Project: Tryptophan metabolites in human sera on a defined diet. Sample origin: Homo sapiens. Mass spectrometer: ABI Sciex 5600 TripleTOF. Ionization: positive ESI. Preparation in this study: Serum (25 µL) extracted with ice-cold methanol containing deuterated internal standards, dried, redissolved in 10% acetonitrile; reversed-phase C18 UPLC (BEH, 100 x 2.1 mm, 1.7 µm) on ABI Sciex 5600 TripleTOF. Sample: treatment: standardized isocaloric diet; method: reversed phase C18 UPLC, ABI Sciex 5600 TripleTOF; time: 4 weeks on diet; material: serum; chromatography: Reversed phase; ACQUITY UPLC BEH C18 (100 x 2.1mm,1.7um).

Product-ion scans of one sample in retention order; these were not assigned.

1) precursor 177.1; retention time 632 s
55.9 84
56.9 14
57.9 6
65.0 7
71.9 17
71.9 7
72.9 100
96.9 28
113.9 6
117.9 18
135.9 9

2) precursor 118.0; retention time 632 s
55.9 84
56.9 10
57.0 11
57.9 4
58.0 79
59.0 23
59.9 31
61.9 2
71.9 19
72.9 100
76.9 55
89.9 36
118.0 40
118.0 20

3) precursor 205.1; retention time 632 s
55.9 99
56.9 100
105.0 34

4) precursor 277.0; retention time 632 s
75.0 100
93.0 25
94.0 25
110.9 95

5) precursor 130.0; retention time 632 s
51.0 6
55.9 23
56.0 29
59.9 12
60.9 12
61.0 18
70.9 39
72.9 17
77.0 34
84.0 100
103.0 24

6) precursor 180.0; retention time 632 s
55.0 24
55.9 24
57.9 74
59.0 100
80.0 58
95.0 32
120.9 36
180.0 87

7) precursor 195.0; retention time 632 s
55.0 53
89.0 45
138.0 84
165.0 31
195.0 100

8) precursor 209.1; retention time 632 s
55.0 3
71.9 6
72.9 19
77.0 4
132.8 100
149.8 30
167.8 15
177.8 9
190.9 19

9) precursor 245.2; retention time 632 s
56.0 100
91.0 96

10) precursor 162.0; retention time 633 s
55.9 22
57.9 100
73.9 38

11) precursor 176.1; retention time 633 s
55.9 100
56.9 72
71.9 32
72.9 65
72.9 49
84.9 18

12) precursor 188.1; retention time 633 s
56.9 76
93.0 100
106.0 39
115.0 15
129.8 59
146.8 50
188.0 85
